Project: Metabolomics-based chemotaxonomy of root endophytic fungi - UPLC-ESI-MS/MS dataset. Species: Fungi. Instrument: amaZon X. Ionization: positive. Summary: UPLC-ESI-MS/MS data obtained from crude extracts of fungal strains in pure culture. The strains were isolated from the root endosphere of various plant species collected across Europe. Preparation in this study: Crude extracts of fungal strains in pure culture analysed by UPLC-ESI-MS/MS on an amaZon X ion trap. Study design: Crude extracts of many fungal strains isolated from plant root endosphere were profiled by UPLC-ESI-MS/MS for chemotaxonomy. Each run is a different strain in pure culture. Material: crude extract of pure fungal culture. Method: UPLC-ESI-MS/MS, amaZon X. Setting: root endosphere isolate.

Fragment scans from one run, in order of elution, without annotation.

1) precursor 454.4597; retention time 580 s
m/z 436.165: 1.00 | m/z 411.178: 0.46 | m/z 287.000: 0.30 | m/z 301.163: 0.22 | m/z 337.166: 0.20 | m/z 269.078: 0.19 | m/z 212.966: 0.18 | m/z 199.048: 0.14 | m/z 296.964: 0.13 | m/z 312.006: 0.13

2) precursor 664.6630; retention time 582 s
m/z 647.329: 1.00 | m/z 607.367: 0.54 | m/z 551.225: 0.21 | m/z 648.373: 0.14 | m/z 645.200: 0.11 | m/z 526.112: 0.11 | m/z 618.227: 0.10 | m/z 608.279: 0.10 | m/z 321.024: 0.09 | m/z 335.960: 0.08

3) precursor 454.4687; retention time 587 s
m/z 436.084: 1.00 | m/z 155.053: 0.86 | m/z 409.336: 0.76 | m/z 245.158: 0.66 | m/z 217.022: 0.51 | m/z 242.022: 0.50 | m/z 408.991: 0.48 | m/z 238.022: 0.39 | m/z 364.866: 0.38 | m/z 210.955: 0.36

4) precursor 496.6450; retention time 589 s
m/z 480.249: 1.00 | m/z 370.922: 0.98 | m/z 325.048: 0.89 | m/z 477.949: 0.80 | m/z 368.929: 0.42 | m/z 352.958: 0.42 | m/z 478.150: 0.38 | m/z 479.053: 0.31 | m/z 477.008: 0.29 | m/z 166.988: 0.23

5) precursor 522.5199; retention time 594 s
m/z 504.233: 1.00 | m/z 505.263: 0.31 | m/z 183.967: 0.24 | m/z 503.039: 0.04

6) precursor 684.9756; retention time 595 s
m/z 666.667: 1.00 | m/z 667.657: 0.49 | m/z 282.167: 0.13 | m/z 444.930: 0.08 | m/z 648.620: 0.08 | m/z 649.628: 0.07 | m/z 674.084: 0.07 | m/z 665.280: 0.06 | m/z 638.131: 0.06 | m/z 666.976: 0.06

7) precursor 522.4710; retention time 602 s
m/z 504.214: 1.00 | m/z 503.197: 0.41 | m/z 387.959: 0.36 | m/z 378.023: 0.26 | m/z 505.177: 0.26 | m/z 502.215: 0.23 | m/z 504.959: 0.23 | m/z 184.031: 0.21 | m/z 293.053: 0.20 | m/z 451.991: 0.19

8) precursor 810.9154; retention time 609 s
m/z 793.479: 1.00 | m/z 794.430: 0.38 | m/z 291.078: 0.24 | m/z 335.049: 0.14 | m/z 309.023: 0.07 | m/z 705.395: 0.06 | m/z 749.426: 0.06 | m/z 247.113: 0.05 | m/z 794.012: 0.05

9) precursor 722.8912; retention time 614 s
m/z 705.401: 1.00 | m/z 706.362: 0.24 | m/z 291.051: 0.19 | m/z 335.082: 0.06 | m/z 706.017: 0.06 | m/z 441.073: 0.05 | m/z 661.454: 0.04 | m/z 309.069: 0.04 | m/z 317.059: 0.04

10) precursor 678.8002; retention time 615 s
m/z 661.343: 1.00 | m/z 662.268: 0.25 | m/z 291.111: 0.18 | m/z 335.034: 0.09 | m/z 617.336: 0.07 | m/z 535.155: 0.07 | m/z 573.279: 0.05 | m/z 299.037: 0.04

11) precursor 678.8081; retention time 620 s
m/z 661.355: 1.00 | m/z 662.337: 0.19 | m/z 291.056: 0.18 | m/z 535.152: 0.09 | m/z 335.075: 0.08 | m/z 617.199: 0.07 | m/z 247.103: 0.06 | m/z 278.984: 0.06 | m/z 573.261: 0.06 | m/z 235.021: 0.05

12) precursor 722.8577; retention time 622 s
m/z 705.386: 1.00 | m/z 291.114: 0.17 | m/z 706.366: 0.15 | m/z 334.986: 0.10 | m/z 579.206: 0.09 | m/z 706.050: 0.08 | m/z 661.466: 0.05 | m/z 397.037: 0.05 | m/z 352.986: 0.04 | m/z 704.536: 0.04

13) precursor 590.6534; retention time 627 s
m/z 573.260: 1.00 | m/z 574.234: 0.17 | m/z 291.082: 0.15 | m/z 447.040: 0.09 | m/z 254.979: 0.05 | m/z 529.217: 0.04

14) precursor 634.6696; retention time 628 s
m/z 617.330: 1.00 | m/z 618.367: 0.18 | m/z 291.094: 0.16 | m/z 334.977: 0.09 | m/z 491.000: 0.09 | m/z 529.205: 0.08 | m/z 308.984: 0.08 | m/z 616.817: 0.06 | m/z 299.045: 0.06 | m/z 573.252: 0.04

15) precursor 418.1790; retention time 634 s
m/z 229.944: 1.00 | m/z 399.967: 0.23 | m/z 211.959: 0.14 | m/z 230.930: 0.11 | m/z 183.978: 0.08 | m/z 348.011: 0.07 | m/z 349.986: 0.05 | m/z 213.998: 0.04 | m/z 295.941: 0.04 | m/z 145.039: 0.04

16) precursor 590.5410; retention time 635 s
m/z 573.299: 1.00 | m/z 574.243: 0.33 | m/z 291.012: 0.16 | m/z 446.902: 0.12 | m/z 571.275: 0.07 | m/z 476.065: 0.06 | m/z 384.085: 0.05 | m/z 316.209: 0.05 | m/z 543.213: 0.05 | m/z 552.866: 0.05

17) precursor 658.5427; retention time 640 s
m/z 640.313: 1.00 | m/z 584.303: 0.77 | m/z 641.288: 0.36 | m/z 585.290: 0.19 | m/z 638.357: 0.09 | m/z 639.489: 0.07 | m/z 567.274: 0.07 | m/z 610.117: 0.05 | m/z 640.786: 0.05

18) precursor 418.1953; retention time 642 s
m/z 229.964: 1.00 | m/z 399.999: 0.34 | m/z 212.000: 0.12 | m/z 212.979: 0.09 | m/z 257.113: 0.08 | m/z 230.904: 0.07 | m/z 241.005: 0.06 | m/z 400.969: 0.06 | m/z 348.025: 0.05 | m/z 371.985: 0.05

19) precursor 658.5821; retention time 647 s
m/z 641.376: 1.00 | m/z 640.273: 0.48 | m/z 584.267: 0.31 | m/z 642.438: 0.25 | m/z 356.776: 0.15 | m/z 220.985: 0.12 | m/z 640.814: 0.12 | m/z 364.959: 0.11 | m/z 611.033: 0.10 | m/z 585.217: 0.10

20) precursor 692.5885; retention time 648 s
m/z 675.295: 1.00 | m/z 676.389: 0.34 | m/z 305.125: 0.17 | m/z 526.151: 0.14 | m/z 234.932: 0.14 | m/z 631.377: 0.12 | m/z 349.010: 0.12 | m/z 674.146: 0.11 | m/z 690.457: 0.11 | m/z 683.804: 0.11

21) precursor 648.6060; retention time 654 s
m/z 631.324: 1.00 | m/z 630.908: 0.23 | m/z 601.075: 0.20 | m/z 630.549: 0.19 | m/z 349.100: 0.18 | m/z 558.209: 0.15 | m/z 632.321: 0.15 | m/z 628.134: 0.14 | m/z 508.493: 0.13 | m/z 583.049: 0.13

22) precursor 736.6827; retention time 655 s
m/z 719.418: 1.00 | m/z 537.959: 0.43 | m/z 688.646: 0.40 | m/z 590.148: 0.30 | m/z 334.180: 0.29 | m/z 525.116: 0.24 | m/z 532.990: 0.22 | m/z 682.022: 0.22 | m/z 305.142: 0.20 | m/z 689.992: 0.19

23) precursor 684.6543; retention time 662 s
m/z 666.621: 1.00 | m/z 667.607: 0.45 | m/z 648.617: 0.11 | m/z 282.162: 0.09 | m/z 649.671: 0.07

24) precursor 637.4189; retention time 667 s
m/z 259.057: 1.00 | m/z 618.283: 0.23 | m/z 566.678: 0.19 | m/z 187.974: 0.17 | m/z 555.162: 0.16 | m/z 311.053: 0.14 | m/z 203.940: 0.14 | m/z 419.916: 0.13 | m/z 250.991: 0.13 | m/z 509.053: 0.12

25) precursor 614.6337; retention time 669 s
m/z 414.998: 1.00 | m/z 597.278: 0.22 | m/z 524.085: 0.18 | m/z 597.060: 0.16 | m/z 598.203: 0.13 | m/z 221.052: 0.11 | m/z 510.710: 0.09 | m/z 553.218: 0.09 | m/z 374.022: 0.08 | m/z 595.991: 0.08

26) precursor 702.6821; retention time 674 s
m/z 685.329: 1.00 | m/z 503.102: 0.27 | m/z 683.653: 0.27 | m/z 686.338: 0.25 | m/z 682.726: 0.21 | m/z 315.035: 0.20 | m/z 684.351: 0.19 | m/z 683.337: 0.18 | m/z 682.217: 0.15 | m/z 684.564: 0.12

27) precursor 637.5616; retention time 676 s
m/z 473.180: 1.00 | m/z 474.134: 0.77 | m/z 553.033: 0.40 | m/z 617.307: 0.32 | m/z 555.142: 0.29 | m/z 620.178: 0.28 | m/z 499.141: 0.26 | m/z 431.959: 0.25 | m/z 295.084: 0.25 | m/z 628.371: 0.25

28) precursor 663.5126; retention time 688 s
m/z 543.298: 1.00 | m/z 551.196: 0.83 | m/z 607.353: 0.49 | m/z 544.257: 0.23 | m/z 644.373: 0.17 | m/z 552.208: 0.17 | m/z 495.154: 0.13 | m/z 549.188: 0.11 | m/z 238.899: 0.10 | m/z 645.378: 0.10

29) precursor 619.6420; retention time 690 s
m/z 599.283: 1.00 | m/z 601.172: 0.88 | m/z 544.226: 0.83 | m/z 499.123: 0.74 | m/z 600.239: 0.73 | m/z 543.144: 0.56 | m/z 544.019: 0.50 | m/z 500.216: 0.39 | m/z 536.996: 0.32 | m/z 499.332: 0.31

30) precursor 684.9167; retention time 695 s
m/z 666.652: 1.00 | m/z 667.597: 0.40 | m/z 648.613: 0.11 | m/z 454.230: 0.06

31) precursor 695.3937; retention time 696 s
m/z 616.346: 1.00 | m/z 454.202: 0.74 | m/z 617.355: 0.55 | m/z 455.194: 0.36 | m/z 676.050: 0.15 | m/z 469.224: 0.15 | m/z 676.446: 0.14 | m/z 618.255: 0.09 | m/z 649.315: 0.09 | m/z 675.177: 0.08

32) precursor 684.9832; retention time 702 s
m/z 666.614: 1.00 | m/z 667.656: 0.49 | m/z 454.194: 0.32 | m/z 648.599: 0.10 | m/z 455.204: 0.05 | m/z 649.604: 0.05 | m/z 282.109: 0.05

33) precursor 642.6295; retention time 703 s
m/z 597.187: 1.00 | m/z 460.987: 0.50 | m/z 328.925: 0.27 | m/z 461.965: 0.25 | m/z 579.274: 0.24 | m/z 443.027: 0.20 | m/z 390.962: 0.18 | m/z 580.248: 0.17 | m/z 451.139: 0.15 | m/z 578.772: 0.13

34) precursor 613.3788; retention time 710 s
m/z 531.072: 1.00 | m/z 532.102: 0.37 | m/z 597.197: 0.17 | m/z 533.119: 0.07 | m/z 306.950: 0.06 | m/z 500.154: 0.05 | m/z 410.953: 0.04

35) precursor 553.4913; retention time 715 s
m/z 418.956: 1.00 | m/z 419.985: 0.41 | m/z 535.232: 0.15 | m/z 432.502: 0.13 | m/z 451.154: 0.12 | m/z 304.902: 0.12 | m/z 533.196: 0.12 | m/z 297.236: 0.12 | m/z 384.814: 0.11 | m/z 315.044: 0.11

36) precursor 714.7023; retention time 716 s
m/z 696.382: 1.00 | m/z 640.398: 0.87 | m/z 697.343: 0.33 | m/z 696.601: 0.19 | m/z 641.407: 0.17 | m/z 694.559: 0.10 | m/z 695.536: 0.08 | m/z 623.430: 0.07 | m/z 622.374: 0.07 | m/z 310.047: 0.06

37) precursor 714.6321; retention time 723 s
m/z 696.399: 1.00 | m/z 640.424: 0.84 | m/z 697.411: 0.32 | m/z 641.381: 0.23 | m/z 694.489: 0.14 | m/z 696.668: 0.14 | m/z 623.359: 0.08 | m/z 309.994: 0.06 | m/z 695.447: 0.06 | m/z 366.045: 0.04

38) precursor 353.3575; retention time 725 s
m/z 159.021: 1.00

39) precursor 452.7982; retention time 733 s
m/z 312.274: 1.00 | m/z 313.163: 0.50 | m/z 435.124: 0.34 | m/z 434.815: 0.21 | m/z 255.022: 0.17 | m/z 184.164: 0.14 | m/z 298.116: 0.13 | m/z 388.053: 0.12 | m/z 436.186: 0.09 | m/z 288.960: 0.06

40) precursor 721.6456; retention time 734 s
m/z 397.110: 1.00 | m/z 675.241: 0.20 | m/z 398.045: 0.14 | m/z 661.394: 0.11 | m/z 627.288: 0.09 | m/z 674.283: 0.08 | m/z 587.140: 0.08 | m/z 563.025: 0.07 | m/z 702.338: 0.07 | m/z 620.491: 0.06

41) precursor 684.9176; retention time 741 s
m/z 666.624: 1.00 | m/z 667.632: 0.45 | m/z 648.621: 0.11 | m/z 630.588: 0.05 | m/z 282.246: 0.04

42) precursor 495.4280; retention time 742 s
m/z 226.884: 1.00 | m/z 228.895: 0.21 | m/z 368.972: 0.19 | m/z 227.951: 0.16 | m/z 432.210: 0.12 | m/z 283.022: 0.08 | m/z 205.835: 0.07 | m/z 370.116: 0.07 | m/z 412.032: 0.07 | m/z 381.024: 0.06

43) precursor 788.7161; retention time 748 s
m/z 786.418: 1.00 | m/z 722.497: 0.81 | m/z 768.415: 0.76 | m/z 713.414: 0.50 | m/z 769.545: 0.49 | m/z 504.081: 0.44 | m/z 257.015: 0.41 | m/z 742.315: 0.39 | m/z 628.804: 0.35 | m/z 741.595: 0.34

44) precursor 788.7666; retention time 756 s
m/z 724.670: 1.00 | m/z 771.475: 0.95 | m/z 722.553: 0.95 | m/z 786.523: 0.79 | m/z 701.552: 0.76 | m/z 769.382: 0.64 | m/z 713.431: 0.58 | m/z 505.193: 0.55 | m/z 740.436: 0.54 | m/z 642.445: 0.54

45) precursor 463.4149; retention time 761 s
m/z 355.079: 1.00 | m/z 419.303: 0.67 | m/z 446.115: 0.47 | m/z 181.009: 0.45 | m/z 154.116: 0.38 | m/z 306.988: 0.29 | m/z 429.028: 0.26 | m/z 140.123: 0.23 | m/z 305.115: 0.23 | m/z 431.178: 0.20

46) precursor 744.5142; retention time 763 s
m/z 601.472: 1.00 | m/z 602.459: 0.37 | m/z 603.471: 0.16 | m/z 699.516: 0.04 | m/z 697.218: 0.04

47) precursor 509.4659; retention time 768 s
m/z 262.993: 1.00 | m/z 268.997: 0.50 | m/z 226.890: 0.15 | m/z 382.031: 0.10 | m/z 425.978: 0.10 | m/z 289.055: 0.10 | m/z 270.006: 0.08 | m/z 229.087: 0.07 | m/z 344.061: 0.06 | m/z 264.013: 0.06

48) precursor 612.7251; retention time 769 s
m/z 427.020: 1.00 | m/z 539.084: 0.79 | m/z 256.952: 0.67 | m/z 221.016: 0.45 | m/z 301.233: 0.45 | m/z 595.286: 0.42 | m/z 265.073: 0.41 | m/z 371.080: 0.40 | m/z 567.062: 0.38 | m/z 457.069: 0.37

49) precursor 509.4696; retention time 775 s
m/z 263.028: 1.00 | m/z 226.885: 0.49 | m/z 268.978: 0.46 | m/z 493.171: 0.43 | m/z 261.038: 0.20 | m/z 228.872: 0.20 | m/z 287.027: 0.16 | m/z 475.056: 0.15 | m/z 382.093: 0.14 | m/z 270.034: 0.13

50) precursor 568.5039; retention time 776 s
m/z 382.925: 1.00 | m/z 387.019: 0.93 | m/z 495.138: 0.89 | m/z 257.072: 0.80 | m/z 189.114: 0.80 | m/z 301.055: 0.59 | m/z 551.196: 0.59 | m/z 388.066: 0.58 | m/z 327.042: 0.56 | m/z 481.197: 0.46

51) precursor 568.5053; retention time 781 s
m/z 387.106: 1.00 | m/z 341.192: 0.68 | m/z 388.062: 0.57 | m/z 342.257: 0.13 | m/z 417.063: 0.08 | m/z 507.128: 0.04 | m/z 495.293: 0.04

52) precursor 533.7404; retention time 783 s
m/z 289.031: 1.00 | m/z 268.982: 0.52 | m/z 287.035: 0.41 | m/z 517.179: 0.19 | m/z 489.131: 0.05 | m/z 487.142: 0.05 | m/z 359.005: 0.04

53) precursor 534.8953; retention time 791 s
m/z 289.006: 1.00 | m/z 268.959: 0.49 | m/z 289.950: 0.13 | m/z 287.005: 0.11 | m/z 515.068: 0.09 | m/z 269.963: 0.08 | m/z 517.165: 0.07 | m/z 407.103: 0.05

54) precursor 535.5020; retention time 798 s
m/z 289.033: 1.00 | m/z 269.027: 0.56 | m/z 289.965: 0.12 | m/z 491.226: 0.08 | m/z 270.041: 0.07 | m/z 517.184: 0.05 | m/z 287.044: 0.05 | m/z 492.220: 0.05

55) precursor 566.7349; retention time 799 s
m/z 284.155: 1.00 | m/z 341.169: 0.90 | m/z 311.197: 0.63 | m/z 521.140: 0.58 | m/z 547.161: 0.37 | m/z 312.311: 0.34 | m/z 443.789: 0.32 | m/z 481.277: 0.32 | m/z 548.241: 0.31 | m/z 387.119: 0.27

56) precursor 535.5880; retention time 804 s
m/z 289.043: 1.00 | m/z 268.974: 0.36 | m/z 287.040: 0.12 | m/z 289.999: 0.12 | m/z 269.999: 0.09 | m/z 290.982: 0.06 | m/z 493.204: 0.05 | m/z 517.196: 0.05 | m/z 491.300: 0.04

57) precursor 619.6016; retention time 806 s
m/z 485.207: 1.00 | m/z 337.263: 0.87 | m/z 309.177: 0.74 | m/z 601.276: 0.56 | m/z 571.117: 0.44 | m/z 326.013: 0.43 | m/z 486.020: 0.41 | m/z 599.401: 0.41 | m/z 535.159: 0.41 | m/z 557.247: 0.34

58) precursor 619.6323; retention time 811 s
m/z 533.224: 1.00 | m/z 489.090: 0.94 | m/z 535.179: 0.92 | m/z 585.209: 0.82 | m/z 309.232: 0.68 | m/z 449.147: 0.62 | m/z 519.281: 0.61 | m/z 447.178: 0.60 | m/z 603.240: 0.59 | m/z 317.053: 0.56

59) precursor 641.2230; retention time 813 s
m/z 283.106: 1.00 | m/z 639.214: 0.35 | m/z 311.207: 0.21 | m/z 624.700: 0.17 | m/z 597.245: 0.16 | m/z 623.348: 0.14 | m/z 284.003: 0.14 | m/z 619.522: 0.13 | m/z 254.991: 0.12 | m/z 594.084: 0.11

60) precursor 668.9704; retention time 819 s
m/z 311.143: 1.00 | m/z 283.142: 0.90 | m/z 312.156: 0.22 | m/z 284.132: 0.12

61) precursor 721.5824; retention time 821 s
m/z 397.092: 1.00 | m/z 398.115: 0.14 | m/z 636.803: 0.12 | m/z 701.403: 0.11 | m/z 513.337: 0.10 | m/z 362.898: 0.09 | m/z 703.507: 0.08 | m/z 704.419: 0.07 | m/z 577.325: 0.07 | m/z 647.995: 0.06

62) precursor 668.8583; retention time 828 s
m/z 311.163: 1.00 | m/z 445.085: 0.62 | m/z 283.228: 0.51 | m/z 586.494: 0.50 | m/z 481.231: 0.45 | m/z 649.138: 0.42 | m/z 388.959: 0.34 | m/z 579.366: 0.34 | m/z 651.460: 0.33 | m/z 471.335: 0.32

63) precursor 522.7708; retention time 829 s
m/z 298.232: 1.00 | m/z 270.232: 0.86 | m/z 476.314: 0.50 | m/z 271.121: 0.44 | m/z 475.133: 0.24 | m/z 327.928: 0.24 | m/z 283.048: 0.21 | m/z 435.108: 0.21 | m/z 367.022: 0.21 | m/z 269.053: 0.21

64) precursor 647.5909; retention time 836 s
m/z 645.436: 1.00 | m/z 388.873: 0.69 | m/z 269.134: 0.56 | m/z 441.092: 0.53 | m/z 463.094: 0.45 | m/z 513.171: 0.44 | m/z 427.072: 0.33 | m/z 628.693: 0.32 | m/z 333.147: 0.32 | m/z 563.185: 0.30

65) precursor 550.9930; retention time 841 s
m/z 298.212: 1.00 | m/z 339.001: 0.33 | m/z 479.299: 0.26 | m/z 299.269: 0.25 | m/z 328.981: 0.14 | m/z 300.311: 0.11 | m/z 531.340: 0.10 | m/z 282.947: 0.10 | m/z 463.335: 0.09 | m/z 238.928: 0.09

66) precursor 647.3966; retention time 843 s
m/z 463.111: 1.00 | m/z 645.331: 0.81 | m/z 519.204: 0.41 | m/z 559.197: 0.32 | m/z 464.194: 0.24 | m/z 441.154: 0.24 | m/z 292.947: 0.17 | m/z 535.160: 0.15 | m/z 385.042: 0.15 | m/z 611.384: 0.14

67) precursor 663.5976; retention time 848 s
m/z 607.281: 1.00 | m/z 489.191: 0.52 | m/z 551.093: 0.47 | m/z 495.178: 0.44 | m/z 549.146: 0.44 | m/z 263.928: 0.31 | m/z 552.185: 0.31 | m/z 335.967: 0.28 | m/z 551.272: 0.28 | m/z 593.276: 0.24

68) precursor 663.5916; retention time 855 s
m/z 607.305: 1.00 | m/z 551.278: 0.96 | m/z 552.190: 0.70 | m/z 489.229: 0.53 | m/z 495.029: 0.45 | m/z 405.059: 0.43 | m/z 549.155: 0.32 | m/z 385.116: 0.29 | m/z 433.149: 0.29 | m/z 351.089: 0.23

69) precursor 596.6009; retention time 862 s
m/z 579.161: 1.00 | m/z 579.423: 0.80 | m/z 411.998: 0.37 | m/z 284.991: 0.21 | m/z 243.053: 0.19 | m/z 244.116: 0.17 | m/z 521.178: 0.16 | m/z 527.116: 0.15 | m/z 425.022: 0.15 | m/z 496.897: 0.15

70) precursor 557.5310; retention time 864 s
m/z 371.086: 1.00 | m/z 539.354: 0.83 | m/z 555.276: 0.58 | m/z 539.172: 0.46 | m/z 538.276: 0.41 | m/z 483.173: 0.39 | m/z 540.241: 0.36 | m/z 538.962: 0.33 | m/z 372.085: 0.30 | m/z 303.022: 0.27

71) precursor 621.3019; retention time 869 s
m/z 537.228: 1.00 | m/z 603.303: 0.92 | m/z 619.487: 0.65 | m/z 604.305: 0.37 | m/z 576.315: 0.27 | m/z 320.272: 0.26 | m/z 375.110: 0.25 | m/z 602.441: 0.22 | m/z 321.022: 0.22 | m/z 538.334: 0.18

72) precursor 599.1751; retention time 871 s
m/z 581.400: 1.00 | m/z 476.097: 0.96 | m/z 580.130: 0.63 | m/z 260.866: 0.58 | m/z 344.030: 0.51 | m/z 547.022: 0.50 | m/z 370.992: 0.50 | m/z 399.053: 0.48 | m/z 518.135: 0.43 | m/z 337.053: 0.42

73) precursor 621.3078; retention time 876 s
m/z 619.463: 1.00 | m/z 603.208: 0.77 | m/z 539.132: 0.39 | m/z 603.477: 0.35 | m/z 420.960: 0.31 | m/z 489.178: 0.28 | m/z 537.291: 0.27 | m/z 491.101: 0.26 | m/z 365.116: 0.22 | m/z 585.147: 0.21

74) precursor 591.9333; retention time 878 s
m/z 589.362: 1.00 | m/z 268.991: 0.35 | m/z 528.460: 0.30 | m/z 283.177: 0.28 | m/z 574.352: 0.28 | m/z 571.526: 0.27 | m/z 573.931: 0.27 | m/z 428.116: 0.25 | m/z 461.187: 0.24 | m/z 432.986: 0.23

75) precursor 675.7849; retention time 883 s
m/z 388.886: 1.00 | m/z 541.182: 0.83 | m/z 418.988: 0.77 | m/z 657.355: 0.75 | m/z 542.342: 0.37 | m/z 389.997: 0.30 | m/z 541.412: 0.26 | m/z 673.406: 0.23 | m/z 659.241: 0.18 | m/z 563.213: 0.17

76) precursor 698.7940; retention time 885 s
m/z 501.224: 1.00 | m/z 385.088: 0.55 | m/z 519.244: 0.51 | m/z 502.247: 0.31 | m/z 653.392: 0.30 | m/z 520.302: 0.17 | m/z 386.142: 0.13 | m/z 654.100: 0.10 | m/z 384.775: 0.08 | m/z 385.904: 0.07

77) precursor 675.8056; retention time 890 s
m/z 541.276: 1.00 | m/z 418.868: 0.68 | m/z 673.570: 0.61 | m/z 541.026: 0.37 | m/z 420.000: 0.31 | m/z 419.197: 0.27 | m/z 657.277: 0.25 | m/z 655.549: 0.18 | m/z 543.352: 0.17 | m/z 498.119: 0.14

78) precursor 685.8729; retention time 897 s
m/z 666.740: 1.00 | m/z 337.209: 0.47 | m/z 616.564: 0.35 | m/z 196.052: 0.30 | m/z 273.084: 0.28 | m/z 640.459: 0.28 | m/z 491.491: 0.23 | m/z 667.127: 0.19 | m/z 404.928: 0.16 | m/z 542.584: 0.15

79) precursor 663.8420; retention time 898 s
m/z 607.307: 1.00 | m/z 551.211: 0.88 | m/z 495.154: 0.31 | m/z 552.207: 0.29 | m/z 608.307: 0.27 | m/z 496.167: 0.20

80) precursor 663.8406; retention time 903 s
m/z 607.351: 1.00 | m/z 551.229: 0.81 | m/z 552.208: 0.31 | m/z 495.153: 0.29 | m/z 608.311: 0.24 | m/z 496.155: 0.18

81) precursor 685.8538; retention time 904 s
m/z 640.428: 1.00 | m/z 615.522: 0.56 | m/z 485.022: 0.51 | m/z 230.901: 0.31 | m/z 301.084: 0.29 | m/z 513.240: 0.25 | m/z 683.646: 0.23 | m/z 629.271: 0.10 | m/z 597.175: 0.04

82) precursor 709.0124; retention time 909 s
m/z 663.403: 1.00 | m/z 664.370: 0.39 | m/z 607.361: 0.31 | m/z 608.319: 0.21 | m/z 663.783: 0.05 | m/z 552.261: 0.04

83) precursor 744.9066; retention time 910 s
m/z 663.418: 1.00 | m/z 664.392: 0.48 | m/z 607.321: 0.20 | m/z 665.447: 0.09 | m/z 608.335: 0.07

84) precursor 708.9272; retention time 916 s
m/z 663.405: 1.00 | m/z 607.342: 0.38 | m/z 664.364: 0.32 | m/z 608.372: 0.22 | m/z 551.271: 0.06 | m/z 552.199: 0.05

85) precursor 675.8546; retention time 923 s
m/z 656.399: 1.00 | m/z 673.405: 0.76 | m/z 563.202: 0.74 | m/z 349.901: 0.64 | m/z 542.205: 0.60 | m/z 563.425: 0.56 | m/z 403.147: 0.51 | m/z 255.017: 0.48 | m/z 632.241: 0.47 | m/z 543.430: 0.43

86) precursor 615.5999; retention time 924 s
m/z 415.027: 1.00 | m/z 309.200: 0.68 | m/z 597.264: 0.35 | m/z 311.079: 0.30 | m/z 371.050: 0.25 | m/z 538.397: 0.21 | m/z 598.413: 0.20 | m/z 613.333: 0.19 | m/z 339.772: 0.18 | m/z 359.053: 0.16

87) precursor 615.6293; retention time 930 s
m/z 415.099: 1.00 | m/z 344.054: 0.20 | m/z 326.926: 0.18 | m/z 473.116: 0.15 | m/z 282.937: 0.13 | m/z 599.253: 0.13 | m/z 283.086: 0.11 | m/z 547.303: 0.11 | m/z 597.369: 0.11 | m/z 308.836: 0.11

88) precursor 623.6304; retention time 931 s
m/z 519.253: 1.00 | m/z 395.099: 0.82 | m/z 604.216: 0.69 | m/z 547.335: 0.66 | m/z 519.478: 0.53 | m/z 463.264: 0.47 | m/z 604.370: 0.46 | m/z 228.897: 0.44 | m/z 576.867: 0.42 | m/z 379.084: 0.40

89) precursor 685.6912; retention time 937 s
m/z 640.379: 1.00 | m/z 617.494: 0.48 | m/z 683.421: 0.40 | m/z 491.397: 0.29 | m/z 542.365: 0.27 | m/z 640.092: 0.26 | m/z 618.483: 0.25 | m/z 615.437: 0.24 | m/z 307.147: 0.23 | m/z 605.459: 0.21

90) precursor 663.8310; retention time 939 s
m/z 607.343: 1.00 | m/z 551.191: 0.93 | m/z 608.274: 0.27 | m/z 552.158: 0.22 | m/z 496.144: 0.18 | m/z 495.106: 0.18 | m/z 608.453: 0.14 | m/z 549.142: 0.09 | m/z 646.317: 0.08 | m/z 533.032: 0.06

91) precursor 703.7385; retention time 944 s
m/z 389.023: 1.00 | m/z 569.344: 0.72 | m/z 570.328: 0.44 | m/z 685.360: 0.37 | m/z 310.079: 0.33 | m/z 701.341: 0.31 | m/z 418.976: 0.29 | m/z 419.957: 0.27 | m/z 220.928: 0.20 | m/z 673.324: 0.19

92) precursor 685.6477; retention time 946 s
m/z 669.335: 1.00 | m/z 515.181: 0.68 | m/z 227.834: 0.60 | m/z 683.306: 0.58 | m/z 617.576: 0.57 | m/z 617.303: 0.56 | m/z 640.067: 0.55 | m/z 509.460: 0.48 | m/z 624.428: 0.48 | m/z 281.271: 0.46

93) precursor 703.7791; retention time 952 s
m/z 503.130: 1.00 | m/z 701.452: 0.71 | m/z 548.272: 0.39 | m/z 685.336: 0.32 | m/z 535.084: 0.24 | m/z 227.116: 0.23 | m/z 557.178: 0.23 | m/z 327.210: 0.22 | m/z 459.053: 0.22 | m/z 636.460: 0.19

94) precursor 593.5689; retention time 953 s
m/z 433.035: 1.00 | m/z 513.303: 0.99 | m/z 547.241: 0.61 | m/z 574.088: 0.52 | m/z 509.163: 0.47 | m/z 573.298: 0.42 | m/z 256.054: 0.40 | m/z 545.272: 0.38 | m/z 470.241: 0.31 | m/z 461.277: 0.31

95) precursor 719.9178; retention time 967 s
m/z 673.283: 1.00 | m/z 672.394: 0.70 | m/z 577.428: 0.26 | m/z 674.389: 0.23 | m/z 675.459: 0.22 | m/z 573.319: 0.20 | m/z 550.210: 0.19 | m/z 419.022: 0.18 | m/z 635.024: 0.18 | m/z 552.123: 0.17

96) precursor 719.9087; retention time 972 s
m/z 283.023: 1.00 | m/z 435.053: 0.93 | m/z 704.584: 0.83 | m/z 640.336: 0.79 | m/z 646.272: 0.71 | m/z 302.928: 0.60 | m/z 651.366: 0.58 | m/z 461.153: 0.57 | m/z 324.366: 0.52 | m/z 397.147: 0.45

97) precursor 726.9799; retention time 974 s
m/z 681.318: 1.00 | m/z 682.425: 0.64 | m/z 681.568: 0.12 | m/z 680.950: 0.10 | m/z 664.317: 0.09 | m/z 683.303: 0.07 | m/z 561.275: 0.07 | m/z 367.026: 0.05 | m/z 460.116: 0.05 | m/z 561.090: 0.05

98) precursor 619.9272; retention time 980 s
m/z 437.026: 1.00 | m/z 457.194: 0.98 | m/z 603.438: 0.94 | m/z 579.335: 0.93 | m/z 449.209: 0.92 | m/z 603.147: 0.81 | m/z 339.147: 0.79 | m/z 573.396: 0.69 | m/z 238.991: 0.60 | m/z 601.282: 0.59

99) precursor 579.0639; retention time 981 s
m/z 560.158: 1.00 | m/z 577.303: 0.94 | m/z 286.960: 0.68 | m/z 265.308: 0.65 | m/z 535.221: 0.65 | m/z 452.191: 0.54 | m/z 518.400: 0.50 | m/z 447.148: 0.47 | m/z 497.335: 0.44 | m/z 177.928: 0.43

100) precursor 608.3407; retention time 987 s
m/z 227.106: 1.00 | m/z 588.933: 0.44 | m/z 470.241: 0.33 | m/z 255.155: 0.32 | m/z 561.115: 0.25 | m/z 593.428: 0.24 | m/z 384.991: 0.22 | m/z 551.165: 0.20 | m/z 228.084: 0.19 | m/z 476.115: 0.17
